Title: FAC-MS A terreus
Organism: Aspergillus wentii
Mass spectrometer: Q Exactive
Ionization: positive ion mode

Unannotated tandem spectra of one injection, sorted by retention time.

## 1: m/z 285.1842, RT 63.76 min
mz=285.1843 int=100
mz=267.1737 int=50
mz=225.1269 int=25
mz=215.1063 int=25
mz=197.0958 int=18
mz=199.1114 int=13
mz=268.1775 int=11
mz=241.1581 int=11
mz=171.0802 int=10
mz=229.1217 int=9
mz=254.1661 int=9
mz=239.1430 int=8
mz=211.1112 int=7
mz=243.1372 int=7
mz=213.1272 int=7
mz=257.1891 int=7
mz=243.1739 int=6
mz=205.1219 int=5

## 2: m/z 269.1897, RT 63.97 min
mz=269.1894 int=100
mz=199.1114 int=38
mz=213.1270 int=12
mz=227.1426 int=9
mz=157.0645 int=9
mz=171.0801 int=5
mz=200.1147 int=5
mz=215.1428 int=3
mz=241.1583 int=2
mz=185.0960 int=2
mz=83.0860 int=2
mz=145.0645 int=2
mz=189.1271 int=1
mz=214.1321 int=1
mz=228.1478 int=1
mz=228.2317 int=1
mz=55.0550 int=1
mz=187.1114 int=1

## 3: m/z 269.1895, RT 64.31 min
mz=269.1894 int=100
mz=199.1114 int=38
mz=213.1270 int=13
mz=157.0645 int=9
mz=227.1426 int=8
mz=200.1147 int=5
mz=171.0801 int=5
mz=215.1428 int=3
mz=241.1583 int=2
mz=185.0958 int=2
mz=145.0646 int=2
mz=214.1313 int=2
mz=83.0860 int=1
mz=228.1489 int=1
mz=189.1269 int=1
mz=254.1657 int=1
mz=158.0678 int=1
mz=187.1115 int=1

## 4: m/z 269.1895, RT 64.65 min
mz=269.1893 int=100
mz=199.1113 int=36
mz=213.1269 int=12
mz=157.0645 int=8
mz=227.1425 int=8
mz=200.1145 int=5
mz=171.0801 int=5
mz=241.1581 int=3
mz=215.1427 int=2
mz=185.0957 int=2
mz=214.1306 int=2
mz=189.1270 int=2
mz=145.0645 int=1
mz=228.1469 int=1
mz=55.0550 int=1
mz=83.0861 int=1
mz=187.1115 int=1
mz=228.2321 int=1

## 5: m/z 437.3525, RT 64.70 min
mz=377.3192 int=100
mz=69.0705 int=52
mz=251.1790 int=31
mz=378.3225 int=30
mz=253.1946 int=25
mz=83.0860 int=23
mz=293.2256 int=22
mz=183.1166 int=13
mz=252.1863 int=12
mz=125.1324 int=10
mz=57.0706 int=9
mz=81.0704 int=7
mz=307.2413 int=7
mz=283.2414 int=5
mz=294.2292 int=5
mz=211.1478 int=5
mz=67.0549 int=5
mz=297.2571 int=4

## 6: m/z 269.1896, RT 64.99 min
mz=269.1895 int=100
mz=199.1114 int=38
mz=213.1270 int=11
mz=157.0646 int=8
mz=227.1427 int=7
mz=171.0802 int=5
mz=200.1146 int=5
mz=215.1429 int=3
mz=185.0958 int=3
mz=241.1586 int=2
mz=145.0645 int=2
mz=228.2323 int=1
mz=228.1508 int=1
mz=214.1354 int=1
mz=214.1306 int=1
mz=83.0861 int=1
mz=189.1269 int=1
mz=55.0550 int=1

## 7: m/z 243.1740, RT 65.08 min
mz=173.0958 int=100
mz=243.1738 int=66
mz=174.0991 int=11
mz=187.1115 int=7
mz=174.9415 int=5
mz=201.1273 int=3
mz=185.1534 int=3
mz=159.0800 int=2
mz=185.1169 int=2

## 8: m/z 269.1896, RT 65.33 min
mz=269.1893 int=100
mz=199.1113 int=39
mz=213.1269 int=13
mz=157.0645 int=8
mz=227.1426 int=7
mz=200.1147 int=4
mz=171.0801 int=4
mz=215.1429 int=3
mz=241.1581 int=2
mz=185.0958 int=2
mz=83.0860 int=2
mz=214.1313 int=1
mz=228.1481 int=1
mz=145.0644 int=1
mz=189.1270 int=1
mz=158.0678 int=1
mz=228.2320 int=1
mz=55.0550 int=1

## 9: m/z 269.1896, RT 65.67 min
mz=269.1894 int=100
mz=199.1114 int=35
mz=213.1270 int=12
mz=157.0645 int=8
mz=227.1426 int=7
mz=200.1148 int=5
mz=171.0801 int=4
mz=215.1427 int=3
mz=185.0959 int=2
mz=145.0647 int=2
mz=241.1581 int=2
mz=83.0861 int=1
mz=214.1340 int=1
mz=228.2323 int=1
mz=189.1271 int=1
mz=55.0550 int=1
mz=228.1474 int=1
mz=158.0679 int=1

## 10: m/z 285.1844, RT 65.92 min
mz=285.1843 int=100
mz=267.1737 int=57
mz=215.1062 int=41
mz=171.0801 int=33
mz=197.0957 int=23
mz=225.1270 int=21
mz=241.1581 int=20
mz=257.1895 int=13
mz=199.1112 int=12
mz=229.1219 int=12
mz=268.1769 int=10
mz=215.1424 int=9
mz=211.1113 int=8
mz=185.0959 int=8
mz=243.1379 int=7
mz=243.1733 int=7
mz=187.1111 int=7
mz=213.1270 int=6

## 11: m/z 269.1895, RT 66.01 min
mz=269.1894 int=100
mz=199.1114 int=39
mz=213.1269 int=12
mz=227.1426 int=8
mz=157.0646 int=8
mz=171.0801 int=5
mz=200.1147 int=4
mz=215.1427 int=3
mz=185.0958 int=2
mz=241.1583 int=2
mz=145.0645 int=2
mz=214.1312 int=2
mz=228.1492 int=1
mz=83.0860 int=1
mz=189.1270 int=1
mz=228.2317 int=1
mz=55.0550 int=1
mz=254.1657 int=1

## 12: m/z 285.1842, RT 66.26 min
mz=285.1841 int=100
mz=215.1062 int=88
mz=267.1738 int=32
mz=225.1268 int=22
mz=199.1113 int=14
mz=229.1219 int=14
mz=197.0957 int=11
mz=216.1095 int=11
mz=254.1659 int=9
mz=205.1219 int=8
mz=257.1896 int=8
mz=187.1113 int=8
mz=211.1116 int=7
mz=243.1373 int=6
mz=268.1770 int=6
mz=183.0799 int=6
mz=213.1270 int=6
mz=171.0800 int=6

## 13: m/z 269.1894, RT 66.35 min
mz=269.1891 int=100
mz=199.1112 int=36
mz=213.1268 int=13
mz=227.1424 int=9
mz=157.0644 int=8
mz=200.1145 int=5
mz=171.0799 int=4
mz=215.1426 int=3
mz=241.1580 int=2
mz=185.0957 int=2
mz=214.1313 int=1
mz=145.0645 int=1
mz=228.1480 int=1
mz=189.1267 int=1
mz=83.0860 int=1
mz=254.1656 int=1
mz=228.2315 int=1
mz=187.1113 int=1

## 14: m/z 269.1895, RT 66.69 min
mz=269.1893 int=100
mz=199.1113 int=36
mz=213.1269 int=12
mz=227.1426 int=8
mz=157.0645 int=7
mz=200.1146 int=5
mz=171.0801 int=4
mz=215.1429 int=3
mz=241.1582 int=2
mz=83.0860 int=2
mz=185.0957 int=2
mz=228.1479 int=1
mz=214.1338 int=1
mz=228.2319 int=1
mz=145.0643 int=1
mz=189.1272 int=1
mz=55.0550 int=1
mz=254.1651 int=1

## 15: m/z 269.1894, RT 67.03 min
mz=269.1895 int=100
mz=199.1114 int=37
mz=213.1271 int=13
mz=227.1426 int=8
mz=157.0646 int=8
mz=171.0801 int=5
mz=200.1148 int=5
mz=215.1429 int=3
mz=83.0860 int=2
mz=185.0957 int=2
mz=241.1583 int=2
mz=214.1318 int=1
mz=228.1504 int=1
mz=228.2314 int=1
mz=145.0645 int=1
mz=189.1270 int=1
mz=55.0551 int=1
mz=254.1654 int=1

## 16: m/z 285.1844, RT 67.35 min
mz=285.1843 int=100
mz=267.1737 int=35
mz=215.1063 int=32
mz=225.1270 int=20
mz=199.1113 int=15
mz=254.1655 int=10
mz=213.1270 int=9
mz=268.1772 int=8
mz=229.1220 int=8
mz=239.1424 int=7
mz=197.0957 int=7
mz=243.1373 int=7
mz=257.1894 int=6
mz=187.1111 int=5
mz=171.0804 int=5
mz=216.1101 int=3
mz=183.0799 int=3
mz=205.1222 int=3

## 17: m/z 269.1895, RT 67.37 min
mz=269.1894 int=100
mz=199.1114 int=36
mz=213.1270 int=12
mz=227.1427 int=9
mz=157.0645 int=8
mz=200.1148 int=4
mz=171.0801 int=4
mz=215.1428 int=3
mz=185.0954 int=2
mz=241.1583 int=2
mz=228.2319 int=2
mz=253.1577 int=2
mz=55.0550 int=1
mz=214.1309 int=1
mz=145.0647 int=1
mz=83.0860 int=1
mz=189.1269 int=1
mz=228.1487 int=1

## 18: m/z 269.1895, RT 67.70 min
mz=269.1893 int=100
mz=199.1113 int=35
mz=213.1268 int=10
mz=157.0644 int=8
mz=227.1425 int=8
mz=171.0801 int=4
mz=200.1145 int=4
mz=215.1432 int=3
mz=228.2314 int=2
mz=241.1581 int=2
mz=83.0859 int=2
mz=185.0959 int=2
mz=145.0644 int=2
mz=253.1579 int=2
mz=214.1337 int=1
mz=228.1496 int=1
mz=158.0677 int=1
mz=55.0550 int=1

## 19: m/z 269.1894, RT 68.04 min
mz=269.1893 int=100
mz=199.1113 int=34
mz=213.1270 int=11
mz=157.0645 int=8
mz=227.1424 int=8
mz=200.1146 int=5
mz=171.0801 int=4
mz=215.1428 int=3
mz=228.2316 int=3
mz=185.0957 int=2
mz=241.1583 int=2
mz=83.0860 int=1
mz=228.1487 int=1
mz=145.0645 int=1
mz=89.0600 int=1
mz=214.1305 int=1
mz=135.1012 int=1
mz=189.1270 int=1

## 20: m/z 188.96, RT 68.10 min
mz=147.9308 int=100
mz=106.9048 int=100
mz=129.0909 int=16
mz=149.0231 int=7
mz=188.9573 int=3
mz=105.9540 int=3
mz=123.9643 int=3
mz=165.9415 int=3
mz=130.0944 int=1
mz=107.9670 int=1
mz=148.9342 int=1

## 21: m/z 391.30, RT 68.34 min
mz=149.0231 int=100
mz=266.1660 int=69
mz=69.0705 int=54
mz=173.0958 int=17
mz=267.1731 int=16
mz=83.0861 int=15
mz=265.1585 int=14
mz=391.3015 int=14
mz=57.0707 int=10
mz=251.1430 int=9
mz=71.0862 int=6
mz=150.0264 int=6
mz=95.0859 int=5
mz=67.0549 int=5
mz=109.1014 int=4
mz=213.1272 int=2
mz=211.1112 int=2
mz=81.0704 int=2

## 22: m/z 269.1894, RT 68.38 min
mz=269.1893 int=100
mz=199.1113 int=38
mz=213.1269 int=12
mz=227.1425 int=8
mz=157.0645 int=8
mz=200.1147 int=5
mz=171.0800 int=5
mz=215.1427 int=3
mz=241.1581 int=2
mz=185.0957 int=2
mz=83.0860 int=2
mz=214.1306 int=2
mz=228.1477 int=1
mz=228.2316 int=1
mz=145.0645 int=1
mz=189.1269 int=1
mz=55.0550 int=1
mz=158.0678 int=1

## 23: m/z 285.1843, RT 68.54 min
mz=285.1843 int=100
mz=215.1063 int=42
mz=267.1739 int=42
mz=199.1116 int=14
mz=225.1272 int=11
mz=197.0960 int=11
mz=229.1219 int=10
mz=213.1271 int=7
mz=171.0801 int=7
mz=268.1772 int=7
mz=254.1665 int=6
mz=205.1222 int=6
mz=257.1899 int=6
mz=243.1739 int=6
mz=95.0858 int=6
mz=243.1374 int=5
mz=187.1112 int=5
mz=81.0703 int=5

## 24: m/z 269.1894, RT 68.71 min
mz=269.1895 int=100
mz=199.1115 int=38
mz=213.1271 int=12
mz=227.1427 int=9
mz=157.0646 int=8
mz=171.0802 int=5
mz=200.1149 int=5
mz=215.1431 int=3
mz=241.1584 int=2
mz=185.0962 int=2
mz=145.0646 int=1
mz=83.0861 int=1
mz=214.1317 int=1
mz=228.1488 int=1
mz=55.0551 int=1
mz=189.1272 int=1
mz=228.2318 int=1
mz=187.1115 int=1

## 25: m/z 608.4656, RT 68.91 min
mz=324.2886 int=100
mz=102.0916 int=33
mz=84.0812 int=18
mz=215.1062 int=18
mz=325.2921 int=17
mz=306.2783 int=8
mz=81.0703 int=7
mz=95.0858 int=5
mz=285.1843 int=5
mz=83.0860 int=4
mz=69.0705 int=4
mz=109.1014 int=4
mz=269.2259 int=4
mz=97.1014 int=3
mz=269.1895 int=3
mz=67.0549 int=2
mz=267.1735 int=2
mz=322.2729 int=2

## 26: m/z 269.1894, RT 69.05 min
mz=269.1895 int=100
mz=199.1114 int=39
mz=213.1270 int=13
mz=157.0646 int=8
mz=227.1426 int=8
mz=200.1148 int=6
mz=171.0802 int=4
mz=215.1429 int=3
mz=228.2318 int=2
mz=241.1583 int=2
mz=185.0959 int=2
mz=214.1309 int=2
mz=228.1488 int=1
mz=145.0646 int=1
mz=83.0861 int=1
mz=135.1014 int=1
mz=55.0550 int=1
mz=189.1268 int=1

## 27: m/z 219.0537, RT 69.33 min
mz=191.0588 int=100
mz=147.0326 int=52
mz=173.0483 int=41
mz=219.0538 int=23
mz=129.0223 int=11
mz=103.0069 int=9
mz=165.0433 int=9
mz=209.0693 int=8
mz=154.9414 int=8
mz=172.9518 int=7
mz=192.0622 int=6
mz=89.0601 int=6
mz=172.9431 int=4
mz=56.9655 int=4
mz=214.0749 int=4
mz=173.1322 int=4
mz=201.1272 int=3
mz=84.9966 int=3

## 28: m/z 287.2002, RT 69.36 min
mz=231.1375 int=100
mz=287.1999 int=75
mz=217.1219 int=73
mz=245.1531 int=31
mz=232.1408 int=14
mz=218.1252 int=9
mz=241.0353 int=8
mz=184.1693 int=7
mz=161.0594 int=6
mz=175.0750 int=6
mz=69.0705 int=5
mz=157.0833 int=5
mz=246.1565 int=4
mz=165.1132 int=4
mz=111.1169 int=3
mz=268.1771 int=3
mz=222.8986 int=2
mz=204.8882 int=2

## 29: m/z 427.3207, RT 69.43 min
mz=214.9171 int=100
mz=232.9276 int=61
mz=69.0705 int=13
mz=155.0101 int=12
mz=250.9381 int=11
mz=313.2728 int=10
mz=95.0858 int=7
mz=81.0704 int=7
mz=83.0860 int=6
mz=323.1187 int=5
mz=255.9435 int=5
mz=109.1013 int=4
mz=86.0968 int=4
mz=341.1290 int=4
mz=186.9223 int=3
mz=88.0397 int=3
mz=215.9207 int=3
mz=172.9424 int=3

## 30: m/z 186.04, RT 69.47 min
mz=84.9602 int=100
mz=125.9863 int=34
mz=102.9706 int=26
mz=119.9753 int=13
mz=117.9799 int=12
mz=143.9967 int=12
mz=101.9650 int=9
mz=99.9695 int=8
mz=163.0276 int=7
mz=145.0171 int=7
mz=120.9810 int=6
mz=119.0017 int=6
mz=56.9656 int=5
mz=100.9914 int=4
mz=145.0345 int=4
mz=145.9543 int=4
mz=116.9519 int=3
mz=98.9617 int=3

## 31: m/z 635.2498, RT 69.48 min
mz=473.1974 int=100
mz=455.1867 int=98
mz=474.2011 int=18
mz=456.1905 int=15
mz=214.9174 int=10
mz=319.1940 int=9
mz=81.0705 int=9
mz=95.0859 int=8
mz=210.9676 int=8
mz=184.0732 int=6
mz=67.0549 int=5
mz=232.9279 int=5
mz=399.1599 int=5
mz=337.2725 int=5
mz=228.9781 int=4
mz=337.2047 int=4
mz=109.1014 int=3
mz=192.9576 int=2

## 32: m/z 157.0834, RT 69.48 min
mz=157.0834 int=100
mz=115.9642 int=60
mz=56.9656 int=47
mz=97.9917 int=21
mz=74.9381 int=8
mz=73.0654 int=5
mz=92.9485 int=4
mz=133.9746 int=3
mz=116.0021 int=3
mz=60.0451 int=2
mz=117.0911 int=2
mz=104.0309 int=2
mz=105.0387 int=2
mz=97.0652 int=2
mz=116.0707 int=2
mz=113.0362 int=2
mz=74.9315 int=2
mz=68.9977 int=2

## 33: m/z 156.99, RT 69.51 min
mz=115.9642 int=100
mz=56.9655 int=78
mz=97.9917 int=41
mz=74.9381 int=11
mz=92.9485 int=10
mz=116.0021 int=7
mz=133.9745 int=5
mz=73.0654 int=5
mz=97.0652 int=4
mz=60.0451 int=4
mz=104.0309 int=4
mz=69.0705 int=4
mz=116.0707 int=4
mz=105.0387 int=3
mz=74.9315 int=3
mz=93.0703 int=3
mz=139.0752 int=3
mz=133.0494 int=2

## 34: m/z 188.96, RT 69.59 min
mz=147.9309 int=100
mz=106.9048 int=99
mz=149.0232 int=28
mz=84.9602 int=20
mz=147.0500 int=19
mz=88.9530 int=15
mz=133.9886 int=10
mz=125.9863 int=8
mz=124.9834 int=7
mz=142.9938 int=6
mz=102.9706 int=5
mz=103.0243 int=5
mz=129.9790 int=5
mz=146.9964 int=5
mz=106.9633 int=4
mz=121.9728 int=4
mz=148.0504 int=3
mz=165.9415 int=3

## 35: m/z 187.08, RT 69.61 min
mz=84.9601 int=100
mz=125.9862 int=55
mz=119.9752 int=36
mz=102.9705 int=28
mz=147.0499 int=25
mz=101.9649 int=22
mz=146.0860 int=17
mz=143.9966 int=16
mz=119.0016 int=14
mz=163.0274 int=13
mz=56.9655 int=12
mz=145.0169 int=11
mz=100.9912 int=10
mz=116.9517 int=9
mz=120.9809 int=9
mz=100.9570 int=8
mz=145.9542 int=8
mz=105.0386 int=7

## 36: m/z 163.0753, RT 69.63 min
mz=100.0246 int=100
mz=82.0142 int=68
mz=123.0403 int=15
mz=105.0337 int=12
mz=163.0750 int=7
mz=118.0349 int=6
mz=89.0601 int=6
mz=84.9601 int=4
mz=119.0541 int=3
mz=145.0169 int=3
mz=57.0706 int=2
mz=119.0016 int=2
mz=110.0490 int=1
mz=141.0506 int=1
mz=100.9912 int=1
mz=56.9655 int=1
mz=83.0860 int=1
mz=102.9705 int=1

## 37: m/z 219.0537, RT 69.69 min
mz=191.0588 int=100
mz=147.0326 int=50
mz=173.0483 int=42
mz=219.0537 int=23
mz=129.0222 int=15
mz=165.0431 int=10
mz=209.0693 int=8
mz=103.0069 int=7
mz=84.9966 int=6
mz=192.0621 int=5
mz=56.9655 int=4
mz=154.9415 int=4
mz=136.9311 int=3
mz=84.9602 int=2
mz=174.0517 int=2
mz=148.0359 int=2
mz=163.0275 int=2
mz=172.9521 int=1

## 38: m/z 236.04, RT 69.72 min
mz=191.0585 int=100
mz=219.0534 int=67
mz=173.0480 int=36
mz=147.0324 int=24
mz=182.0002 int=19
mz=191.0208 int=12
mz=154.9412 int=11
mz=160.9739 int=11
mz=172.9951 int=10
mz=172.9518 int=9
mz=172.9770 int=8
mz=154.9665 int=8
mz=173.0116 int=8
mz=209.0691 int=7
mz=101.0599 int=6
mz=191.0059 int=5
mz=179.1063 int=5
mz=178.9843 int=5

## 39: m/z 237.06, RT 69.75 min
mz=191.0586 int=100
mz=219.0535 int=72
mz=173.0482 int=40
mz=147.0325 int=25
mz=182.0003 int=18
mz=191.0209 int=11
mz=154.9413 int=10
mz=160.9739 int=10
mz=172.9771 int=9
mz=172.9951 int=8
mz=172.9519 int=8
mz=154.9665 int=8
mz=173.0117 int=8
mz=209.0692 int=7
mz=191.0060 int=5
mz=192.0619 int=5
mz=129.0222 int=5
mz=165.0431 int=4

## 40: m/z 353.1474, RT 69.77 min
mz=219.0536 int=100
mz=191.0587 int=30
mz=173.0482 int=13
mz=214.9172 int=10
mz=230.1396 int=9
mz=220.0569 int=6
mz=237.0640 int=6
mz=232.9277 int=5
mz=307.1419 int=5
mz=216.9502 int=3
mz=147.0326 int=3
mz=230.8894 int=3
mz=248.8998 int=3
mz=95.0858 int=2
mz=84.9602 int=2
mz=81.0704 int=2
mz=69.0704 int=2
mz=192.0623 int=2

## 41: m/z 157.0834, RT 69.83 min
mz=157.0832 int=100
mz=56.9655 int=72
mz=115.9641 int=32
mz=97.9916 int=30
mz=74.9381 int=5
mz=73.0654 int=4
mz=116.0020 int=3
mz=74.9315 int=3
mz=113.0361 int=3
mz=60.0451 int=3
mz=104.0308 int=3
mz=105.0387 int=3
mz=69.0705 int=2
mz=97.0651 int=2
mz=117.0911 int=2
mz=147.0325 int=2
mz=110.0714 int=2
mz=93.0702 int=2

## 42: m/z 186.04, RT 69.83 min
mz=84.9601 int=100
mz=125.9862 int=35
mz=102.9705 int=27
mz=143.9966 int=11
mz=163.0274 int=10
mz=119.0016 int=9
mz=145.0169 int=8
mz=56.9655 int=6
mz=100.9912 int=6
mz=120.9808 int=6
mz=119.9752 int=4
mz=117.9798 int=4
mz=146.0860 int=3
mz=101.9649 int=3
mz=99.9694 int=3
mz=126.9895 int=3
mz=145.0343 int=2
mz=85.9635 int=2

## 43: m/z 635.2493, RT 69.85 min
mz=473.1972 int=100
mz=455.1865 int=100
mz=474.2003 int=19
mz=456.1902 int=17
mz=319.1941 int=8
mz=214.9172 int=7
mz=232.9279 int=6
mz=210.9676 int=5
mz=391.0943 int=4
mz=228.9783 int=4
mz=154.9416 int=4
mz=399.1601 int=4
mz=303.0065 int=4
mz=192.9571 int=2
mz=81.0704 int=2
mz=455.9061 int=2
mz=337.2033 int=2
mz=148.8648 int=2

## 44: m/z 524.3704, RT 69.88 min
mz=184.0732 int=100
mz=104.1073 int=68
mz=214.9174 int=25
mz=232.9277 int=19
mz=86.0970 int=12
mz=437.2943 int=7
mz=185.0769 int=6
mz=303.0056 int=5
mz=60.0815 int=3
mz=105.1107 int=2
mz=81.0705 int=2
mz=483.2982 int=2
mz=341.3032 int=2
mz=95.0861 int=2
mz=346.9079 int=2
mz=90.0538 int=2
mz=124.9998 int=2
mz=186.9226 int=2

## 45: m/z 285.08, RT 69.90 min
mz=203.0585 int=100
mz=221.0691 int=24
mz=175.0638 int=22
mz=215.1062 int=18
mz=257.1894 int=18
mz=84.9601 int=17
mz=220.9430 int=14
mz=267.1736 int=10
mz=179.0012 int=10
mz=197.0117 int=9
mz=98.9844 int=7
mz=243.1736 int=6
mz=160.9761 int=6
mz=229.1219 int=5
mz=204.0620 int=5
mz=124.9997 int=5
mz=102.9704 int=5
mz=202.9324 int=5

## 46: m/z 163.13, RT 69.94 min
mz=100.0246 int=100
mz=82.0142 int=68
mz=123.0403 int=14
mz=105.0337 int=13
mz=89.0601 int=7
mz=118.0349 int=6
mz=119.0541 int=3
mz=145.0170 int=3
mz=57.0706 int=2
mz=119.0016 int=2
mz=110.0490 int=2
mz=56.9655 int=2
mz=141.0506 int=1
mz=100.9912 int=1
mz=74.0606 int=1
mz=84.9601 int=1
mz=145.0646 int=1
mz=121.9578 int=1

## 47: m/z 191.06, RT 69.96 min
mz=128.0192 int=100
mz=110.0088 int=69
mz=149.9305 int=24
mz=108.9044 int=24
mz=105.9632 int=17
mz=149.0231 int=17
mz=149.9525 int=10
mz=151.0350 int=8
mz=100.0246 int=8
mz=82.0143 int=6
mz=146.0296 int=4
mz=59.0499 int=3
mz=86.9931 int=3
mz=105.0035 int=3
mz=150.0264 int=2
mz=163.0275 int=2
mz=145.0170 int=2
mz=84.9601 int=1

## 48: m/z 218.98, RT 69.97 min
mz=191.0587 int=100
mz=147.0326 int=47
mz=173.0482 int=38
mz=129.0222 int=14
mz=165.0432 int=8
mz=209.0694 int=7
mz=103.0069 int=6
mz=154.9414 int=5
mz=84.9966 int=5
mz=192.0621 int=5
mz=172.9520 int=3
mz=56.9655 int=3
mz=136.9310 int=3
mz=84.9602 int=2
mz=174.0518 int=2
mz=131.0011 int=1
mz=163.0274 int=1
mz=148.0361 int=1

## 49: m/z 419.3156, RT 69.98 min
mz=149.0231 int=100
mz=71.0861 int=35
mz=214.9172 int=31
mz=108.0446 int=24
mz=232.9278 int=24
mz=85.1016 int=19
mz=319.1934 int=18
mz=57.0706 int=16
mz=86.0969 int=10
mz=337.2041 int=8
mz=150.0265 int=8
mz=313.2038 int=6
mz=320.1966 int=5
mz=317.1784 int=5
mz=216.9503 int=4
mz=243.1625 int=4
mz=250.9376 int=4
mz=295.1937 int=4

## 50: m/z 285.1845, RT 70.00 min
mz=203.0587 int=100
mz=285.1844 int=48
mz=221.0693 int=26
mz=257.1895 int=24
mz=215.1063 int=24
mz=175.0639 int=20
mz=84.9602 int=18
mz=267.1737 int=15
mz=220.9433 int=12
mz=243.1738 int=9
mz=160.9763 int=9
mz=124.9998 int=8
mz=98.9845 int=8
mz=222.9686 int=7
mz=204.0622 int=7
mz=102.9705 int=7
mz=63.0003 int=7
mz=202.9326 int=7

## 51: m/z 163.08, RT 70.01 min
mz=100.0246 int=100
mz=82.0143 int=68
mz=105.0337 int=16
mz=123.0403 int=13
mz=89.0601 int=8
mz=118.0350 int=6
mz=84.9601 int=6
mz=145.0170 int=4
mz=119.0541 int=3
mz=57.0706 int=3
mz=119.0016 int=3
mz=56.9655 int=2
mz=100.9912 int=2
mz=107.0705 int=2
mz=102.9705 int=1
mz=110.0489 int=1
mz=121.9578 int=1
mz=141.0506 int=1
